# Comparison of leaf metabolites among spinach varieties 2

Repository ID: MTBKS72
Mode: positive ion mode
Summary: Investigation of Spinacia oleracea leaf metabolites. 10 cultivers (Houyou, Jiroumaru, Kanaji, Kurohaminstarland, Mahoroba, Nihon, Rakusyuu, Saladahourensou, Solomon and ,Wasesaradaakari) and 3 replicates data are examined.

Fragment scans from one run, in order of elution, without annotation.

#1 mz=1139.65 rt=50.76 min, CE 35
1010.58 47
1081.62 999
1121.66 404

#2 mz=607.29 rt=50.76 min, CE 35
395.26 64
547.34 999
548.40 185
575.27 61

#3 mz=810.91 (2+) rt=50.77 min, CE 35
308.25 47
665.82 103
666.52 88
680.05 824
681.01 58
722.64 208
728.05 73
736.40 999
737.02 684
788.13 273
792.82 54
793.54 114
801.56 48
994.37 51
1065.52 97
1066.60 66
1164.56 264
1165.65 158
1221.57 102
1222.55 57

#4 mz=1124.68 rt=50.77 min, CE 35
994.63 65
995.66 75
1065.62 934
1066.61 999
1105.68 210
1106.67 246

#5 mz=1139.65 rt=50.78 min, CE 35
1010.55 45
1081.60 999
1121.58 371

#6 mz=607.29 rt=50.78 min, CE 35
395.26 55
547.37 999
548.35 190
575.32 68

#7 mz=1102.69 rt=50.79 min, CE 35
339.27 88
485.36 334
486.27 197
487.25 47
504.31 63
607.31 164
608.32 64
632.47 47
647.28 348
648.42 295
665.28 999
666.27 953
891.41 84
892.49 131
893.38 80
971.59 53
989.49 80
1043.41 71
1044.47 196
1074.76 66
1083.62 228
1084.70 458

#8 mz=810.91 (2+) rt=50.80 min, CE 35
665.91 105
666.57 47
680.05 460
680.92 40
722.61 136
727.66 58
736.58 999
737.46 76
787.94 105
788.55 105
793.22 91
1065.59 73
1164.49 160
1165.56 63
1221.50 68

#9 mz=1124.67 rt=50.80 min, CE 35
994.62 75
995.65 68
1065.70 999
1066.65 849
1105.66 234
1106.67 223

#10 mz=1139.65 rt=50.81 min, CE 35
1010.56 42
1081.61 999
1121.66 343

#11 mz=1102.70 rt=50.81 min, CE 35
339.34 57
372.43 52
485.27 307
486.24 293
487.12 50
599.44 54
607.36 82
608.29 75
632.40 53
647.34 232
648.37 272
665.34 927
666.34 999
892.33 125
893.30 81
971.57 72
988.68 53
1043.66 79
1044.50 233
1074.58 74
1083.68 142
1084.64 515

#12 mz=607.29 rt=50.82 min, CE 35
395.26 64
547.31 999
548.38 192
575.32 58

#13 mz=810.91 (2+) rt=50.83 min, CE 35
666.05 88
679.81 259
680.61 193
722.56 105
727.89 58
736.59 999
737.47 72
788.19 152
793.15 67
793.93 40
801.68 44
1065.45 86
1164.60 159
1165.62 87
1221.59 74
1222.56 49

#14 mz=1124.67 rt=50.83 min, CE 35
995.68 75
1038.64 41
1065.67 428
1066.64 999
1105.75 95
1106.70 261

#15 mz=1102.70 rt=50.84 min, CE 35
339.14 72
485.34 243
486.30 195
504.39 71
515.37 41
607.34 87
608.38 66
647.38 310
648.33 214
665.28 999
666.29 740
891.71 63
892.57 72
893.50 56
970.67 63
971.54 60
989.33 73
1043.55 111
1044.48 188
1074.29 61
1083.76 197
1084.58 299

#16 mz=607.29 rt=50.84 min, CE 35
395.27 54
547.35 999
548.41 185
575.30 55

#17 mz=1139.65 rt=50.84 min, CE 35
1010.68 43
1081.56 999
1121.62 406

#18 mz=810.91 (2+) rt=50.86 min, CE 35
665.89 80
666.68 90
680.07 545
681.05 57
722.66 107
736.60 999
737.46 102
788.08 193
793.39 73
794.20 41
801.68 50
994.48 50
1065.53 67
1164.53 165
1165.53 121
1221.55 58
1222.58 45

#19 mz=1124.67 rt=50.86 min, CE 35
994.62 89
995.62 71
1065.63 971
1066.63 999
1105.69 256
1106.67 262

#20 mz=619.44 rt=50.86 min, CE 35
221.18 141
237.31 86
243.26 68
287.24 78
301.22 71
321.25 96
352.38 195
353.37 241
365.27 65
366.24 141
375.18 101
377.46 67
378.30 90
379.40 80
393.33 83
407.30 119
526.50 124
527.43 287
565.55 87
583.44 120
600.40 149
601.49 999

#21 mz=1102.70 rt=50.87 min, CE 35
339.15 78
485.25 225
486.33 218
487.30 58
504.35 53
607.41 59
608.35 57
647.28 235
648.33 311
665.31 867
666.36 999
874.60 48
891.49 60
892.40 120
893.38 74
970.41 58
971.52 95
989.10 68
1043.31 66
1044.49 226
1084.00 148
1084.74 380

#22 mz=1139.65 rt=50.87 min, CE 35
1010.54 42
1081.60 999
1121.64 363

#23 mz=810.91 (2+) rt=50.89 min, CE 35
665.78 122
666.65 118
680.06 799
680.97 93
722.63 213
727.95 81
736.36 999
737.04 748
788.05 272
793.19 114
994.45 77
1065.56 130
1066.61 53
1164.56 280
1165.57 153
1221.57 131
1222.64 73

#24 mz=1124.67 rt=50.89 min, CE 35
994.60 89
995.73 68
1037.68 40
1065.70 997
1066.65 999
1105.67 244
1106.67 249

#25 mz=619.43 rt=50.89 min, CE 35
207.13 91
221.23 95
225.08 69
235.16 117
247.29 73
263.33 77
287.37 77
300.40 74
352.22 122
353.42 256
365.23 115
378.11 83
389.38 164
391.44 144
393.37 86
407.26 146
526.38 92
527.50 216
539.23 95
583.51 211
601.46 999
604.19 85

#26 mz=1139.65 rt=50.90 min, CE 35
1081.56 999
1121.65 419

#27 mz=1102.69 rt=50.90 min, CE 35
339.29 74
485.30 215
486.32 266
487.29 62
504.26 56
607.41 91
608.39 95
633.22 59
647.44 336
648.36 270
665.31 778
666.43 999
746.52 85
892.39 103
893.38 90
970.81 46
971.48 91
989.46 61
1043.27 59
1044.42 239
1083.32 73
1084.61 541

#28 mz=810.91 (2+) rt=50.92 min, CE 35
665.91 87
666.56 55
680.13 540
722.57 132
727.77 43
736.61 999
737.47 85
787.86 143
788.59 97
793.12 57
994.54 48
1065.53 81
1164.55 180
1165.63 93
1221.56 70
1222.63 42

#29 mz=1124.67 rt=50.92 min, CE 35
994.60 65
995.61 70
1038.58 43
1065.65 781
1066.62 999
1105.64 165
1106.65 263

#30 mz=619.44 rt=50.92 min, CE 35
221.28 93
244.12 97
259.30 99
291.29 125
347.26 79
352.46 294
353.35 195
366.39 126
379.26 93
393.40 94
407.34 110
415.34 96
437.24 167
526.23 126
527.48 281
559.32 106
582.92 113
583.69 269
587.42 191
600.79 282
601.45 999
604.69 133

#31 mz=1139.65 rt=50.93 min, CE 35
1010.56 40
1081.59 999
1121.64 398

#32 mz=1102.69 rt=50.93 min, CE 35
339.26 76
485.40 275
486.31 219
487.31 73
504.29 64
607.35 104
608.38 83
632.42 53
647.33 297
648.29 325
665.30 999
666.40 912
875.29 57
891.50 57
892.52 139
893.40 74
970.70 57
971.55 84
1043.50 81
1044.53 242
1083.64 160
1084.71 484

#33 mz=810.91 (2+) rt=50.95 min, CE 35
308.28 41
665.78 101
666.58 90
680.06 901
680.84 95
722.61 230
736.37 999
737.09 852
788.11 320
788.99 59
792.99 111
793.62 128
801.75 91
994.50 67
1065.43 113
1066.47 81
1164.54 329
1165.56 126
1221.51 131
1222.57 71

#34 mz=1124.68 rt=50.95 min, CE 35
994.63 43
995.63 69
1065.63 522
1066.65 999
1096.68 40
1105.78 128
1106.72 245

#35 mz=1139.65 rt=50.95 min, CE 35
1010.56 46
1081.60 999
1121.57 401

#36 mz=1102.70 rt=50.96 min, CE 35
339.35 53
485.31 167
486.24 162
504.31 65
607.33 55
608.46 65
647.31 176
648.30 297
665.33 713
666.41 999
892.53 62
893.48 64
971.61 106
1044.41 295
1084.63 444

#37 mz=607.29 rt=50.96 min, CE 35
395.27 84
547.37 999
548.42 198
575.30 67

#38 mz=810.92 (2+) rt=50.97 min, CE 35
666.12 110
680.08 456
680.93 57
722.57 111
736.59 999
737.44 118
787.90 99
788.62 61
793.61 76
801.42 44
994.46 44
1065.43 53
1164.55 177
1165.57 75
1221.54 77

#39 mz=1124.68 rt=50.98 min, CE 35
994.63 44
995.62 83
1065.69 636
1066.65 999
1096.68 43
1105.73 140
1106.68 255

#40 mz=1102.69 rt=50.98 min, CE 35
339.32 84
391.34 42
485.27 191
486.37 220
487.31 45
504.35 45
598.46 58
607.29 83
608.29 98
647.39 261
648.32 336
665.29 805
666.31 999
746.30 48
892.37 95
893.41 46
971.23 81
989.46 50
1043.35 63
1044.52 262
1074.61 60
1084.64 612

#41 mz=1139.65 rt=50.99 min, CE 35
1081.60 999
1121.57 384

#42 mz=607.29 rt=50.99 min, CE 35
395.27 85
547.34 999
548.38 189
575.35 56

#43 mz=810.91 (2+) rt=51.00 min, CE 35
666.11 136
679.89 320
680.51 265
722.43 58
723.06 54
736.60 999
737.49 90
787.96 127
788.68 70
793.48 149
1065.48 70
1066.52 51
1164.60 163
1165.61 74
1221.60 80
1222.69 48

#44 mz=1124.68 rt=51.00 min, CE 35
994.54 62
995.62 69
1065.67 886
1066.65 999
1105.69 192
1106.69 258

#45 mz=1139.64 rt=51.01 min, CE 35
1081.57 999
1121.62 371

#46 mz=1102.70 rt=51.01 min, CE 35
339.20 64
485.44 241
486.31 169
487.23 50
504.47 57
607.39 90
608.50 90
647.37 278
648.43 268
665.33 857
666.32 999
746.46 68
835.13 45
891.60 46
892.47 143
893.34 85
971.56 91
989.25 85
1043.73 104
1044.50 237
1083.92 224
1084.72 399

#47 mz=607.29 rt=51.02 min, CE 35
395.25 96
547.35 999
548.32 196
575.28 64

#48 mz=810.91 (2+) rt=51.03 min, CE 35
666.09 129
679.83 272
680.55 198
722.64 144
727.75 40
736.57 999
737.54 91
788.09 177
793.20 99
994.49 41
1065.52 66
1164.50 152
1165.59 100
1221.56 74
1222.58 53

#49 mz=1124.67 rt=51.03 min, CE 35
994.65 80
995.66 66
1065.70 834
1066.67 999
1105.67 200
1106.69 252

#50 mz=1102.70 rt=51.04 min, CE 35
339.26 59
372.37 41
391.17 47
485.36 187
486.34 214
505.29 40
607.28 109
608.41 71
647.33 314
648.40 321
665.25 792
666.36 999
891.38 51
892.39 139
971.43 91
989.45 59
1044.41 299
1074.74 53
1084.53 542

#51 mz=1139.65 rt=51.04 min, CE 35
1081.62 999
1121.64 367

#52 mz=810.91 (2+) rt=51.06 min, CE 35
666.13 133
679.86 256
680.54 226
722.56 144
736.62 999
737.42 90
788.13 149
793.26 60
1065.53 93
1164.59 169
1165.60 104
1221.66 67

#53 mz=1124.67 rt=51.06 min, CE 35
995.64 74
1065.63 333
1066.64 999
1096.65 43
1105.89 94
1106.71 227

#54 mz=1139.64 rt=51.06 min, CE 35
1081.58 999
1121.64 367

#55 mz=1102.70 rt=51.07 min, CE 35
339.21 63
485.38 285
486.34 181
504.35 67
598.38 50
607.35 125
608.32 89
647.24 261
648.22 304
665.28 999
666.36 793
834.40 46
874.64 48
891.54 59
892.43 117
893.52 77
971.42 68
989.49 70
1043.66 77
1044.55 187
1083.61 162
1084.59 394

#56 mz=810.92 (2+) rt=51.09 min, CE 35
308.25 47
456.25 53
665.92 145
666.69 136
679.90 619
680.50 444
722.78 270
728.06 124
736.30 999
737.03 926
788.17 361
788.94 45
793.15 130
793.92 75
802.22 51
994.44 73
1065.45 149
1066.51 67
1164.56 333
1165.54 212
1221.64 161
1222.67 51

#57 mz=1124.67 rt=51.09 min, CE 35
994.62 67
995.65 71
1038.67 40
1065.72 856
1066.66 999
1096.69 43
1105.71 191
1106.72 275

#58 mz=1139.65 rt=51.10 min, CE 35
1010.51 48
1081.61 999
1121.62 396

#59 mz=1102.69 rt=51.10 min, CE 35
339.21 81
372.32 46
485.35 211
486.28 212
504.31 46
607.30 94
608.34 44
632.39 57
647.31 341
648.34 163
665.25 999
666.36 753
874.52 52
891.34 65
892.37 126
893.41 48
970.45 42
1043.47 96
1044.52 134
1074.54 52
1083.67 199
1084.69 457

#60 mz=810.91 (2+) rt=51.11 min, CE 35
666.13 106
680.04 469
680.97 66
722.68 126
727.94 43
736.56 999
737.43 113
787.90 113
788.55 100
793.23 80
794.10 49
801.62 47
1065.49 81
1066.60 55
1164.58 173
1165.65 82
1221.64 64

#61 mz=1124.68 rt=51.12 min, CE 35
994.62 42
995.66 69
1038.71 40
1065.70 614
1066.66 999
1105.78 150
1106.70 217

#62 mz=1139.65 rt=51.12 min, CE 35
1081.58 999
1121.59 409

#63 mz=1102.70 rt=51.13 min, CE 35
339.24 64
357.24 44
372.27 47
485.39 317
486.35 213
487.37 46
504.37 71
514.38 52
607.33 108
608.42 86
647.32 314
648.38 310
665.26 894
666.28 999
892.41 145
893.47 69
971.51 112
989.52 57
1043.65 74
1044.51 139
1083.55 69
1084.63 541
